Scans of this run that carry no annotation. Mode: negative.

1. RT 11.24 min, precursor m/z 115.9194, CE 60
          m/z (Th) Relative intensity
            99.924                999
           100.925                 73
           115.919                104

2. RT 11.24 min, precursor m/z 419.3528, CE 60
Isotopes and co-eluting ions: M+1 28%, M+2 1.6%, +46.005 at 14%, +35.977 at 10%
          m/z (Th) Relative intensity
            61.987                999
            69.103                730
            73.876                635
            77.874                649
           137.160                701
           405.061                710

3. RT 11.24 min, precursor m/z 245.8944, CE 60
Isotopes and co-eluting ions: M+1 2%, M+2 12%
          m/z (Th) Relative intensity
            61.987                999

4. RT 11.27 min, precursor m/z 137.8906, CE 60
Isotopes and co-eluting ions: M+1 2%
          m/z (Th) Relative intensity
            82.082                 30
            86.897                 33
            93.033                128
            99.924                999
           100.925                419
           101.923                186
           101.929                 45
           107.883                 33
           137.891                 70

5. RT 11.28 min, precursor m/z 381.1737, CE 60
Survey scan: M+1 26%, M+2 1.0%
          m/z (Th) Relative intensity
            70.071                 23
            81.980                 25
            91.114                 24
            99.924                894
           100.924                 45
           100.932                 51
           115.920                211
           116.927                999
           117.927                 32
           227.920                 23

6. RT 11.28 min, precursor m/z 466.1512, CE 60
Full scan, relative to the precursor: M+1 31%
          m/z (Th) Relative intensity
            99.924                999
           115.920                135
           116.927                857
           129.937                 93
           137.158                 98
           356.874                133
           395.761                 87

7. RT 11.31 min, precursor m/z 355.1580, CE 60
          m/z (Th) Relative intensity
            55.079                183
            55.942                180
            56.080                174
            61.987                999
            99.924                847
           102.112                179
           116.018                199
           116.927                403
           154.009                195
           314.952                221

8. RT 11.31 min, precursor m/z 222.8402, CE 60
          m/z (Th) Relative intensity
            61.987                177
            65.998                 96
            99.924                999
           195.932                102

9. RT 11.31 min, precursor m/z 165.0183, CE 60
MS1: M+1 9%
          m/z (Th) Relative intensity
            61.987                404
            66.008                999
            74.228                229
            78.170                220
            89.924                259
            92.342                401

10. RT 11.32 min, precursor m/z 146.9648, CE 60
          m/z (Th) Relative intensity
            61.987                999

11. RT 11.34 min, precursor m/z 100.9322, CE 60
          m/z (Th) Relative intensity
            99.924                999
           100.925                 78
           100.932                 85
           100.960                 22

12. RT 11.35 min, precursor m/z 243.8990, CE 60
          m/z (Th) Relative intensity
            61.987                999

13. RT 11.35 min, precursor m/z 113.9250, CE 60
          m/z (Th) Relative intensity
            97.930                999
           113.925                232

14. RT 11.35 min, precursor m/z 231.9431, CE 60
          m/z (Th) Relative intensity
            61.987                999

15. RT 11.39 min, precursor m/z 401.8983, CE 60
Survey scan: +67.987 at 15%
          m/z (Th) Relative intensity
            61.987                999
            69.428                 26
            85.162                 26
            92.339                 35
            92.344                 66
            92.757                 33
           112.224                 29
           132.472                 27
           257.244                 30
           272.596                 29

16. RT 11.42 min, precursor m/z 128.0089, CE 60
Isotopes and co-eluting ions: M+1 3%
          m/z (Th) Relative intensity
            70.036                534
            83.948                619
            99.924                999

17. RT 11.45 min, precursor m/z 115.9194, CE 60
          m/z (Th) Relative intensity
            99.924                999
           100.925                 72
           115.919                127

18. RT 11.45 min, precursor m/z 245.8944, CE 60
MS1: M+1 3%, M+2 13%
          m/z (Th) Relative intensity
            61.987                999

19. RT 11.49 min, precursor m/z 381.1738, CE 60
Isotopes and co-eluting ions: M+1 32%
          m/z (Th) Relative intensity
            52.948                 81
            68.916                 77
            99.924                999
           115.919                108
           116.928                797
           370.247                100

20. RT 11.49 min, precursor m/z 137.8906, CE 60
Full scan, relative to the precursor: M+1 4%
          m/z (Th) Relative intensity
            57.061                 42
            93.033                482
            99.924                999
           100.924                349
           101.922                 65
           117.003                 54
           137.891                109

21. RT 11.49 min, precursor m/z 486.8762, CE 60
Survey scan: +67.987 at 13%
          m/z (Th) Relative intensity
            91.430                204
            92.342                999
           146.114                228
           150.360                192
           221.446                252
           320.659                215

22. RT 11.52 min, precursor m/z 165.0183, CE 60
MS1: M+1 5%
          m/z (Th) Relative intensity
            51.025                359
            66.008                999
            83.112                438
           143.872                389

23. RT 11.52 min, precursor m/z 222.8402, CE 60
          m/z (Th) Relative intensity
            61.987                180
            81.027                 79
            83.948                 70
            95.894                 77
            99.924                999

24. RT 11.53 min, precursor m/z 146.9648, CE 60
          m/z (Th) Relative intensity
            61.987                999

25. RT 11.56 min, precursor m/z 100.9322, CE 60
          m/z (Th) Relative intensity
            99.924                999
           100.925                 85
           100.932                 76
           100.960                 45

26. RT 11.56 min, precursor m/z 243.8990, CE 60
          m/z (Th) Relative intensity
            61.987                999

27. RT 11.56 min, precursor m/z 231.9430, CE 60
          m/z (Th) Relative intensity
            61.987                999

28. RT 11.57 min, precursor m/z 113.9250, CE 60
          m/z (Th) Relative intensity
            97.930                999
           113.925                219

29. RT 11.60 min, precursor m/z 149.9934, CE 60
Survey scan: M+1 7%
          m/z (Th) Relative intensity
           100.005                201
           118.898                999
           137.129                204
           148.163                223

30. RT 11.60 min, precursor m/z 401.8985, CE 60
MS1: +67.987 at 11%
          m/z (Th) Relative intensity
            61.987                999

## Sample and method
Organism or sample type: Rattus norvegicus
Instrument: Thermo Q Exactive Orbitrap
Health: CCl4-induced liver fibrosis
Time: 2 weeks
Treatment: normal saline (CCl4 model control)
Material: feces
Sample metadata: sample source: normal saline; chromatography: Reversed phase; ACQUITY UPLC HSS T3 (100 x 2.1mm, 1.8um)
Study: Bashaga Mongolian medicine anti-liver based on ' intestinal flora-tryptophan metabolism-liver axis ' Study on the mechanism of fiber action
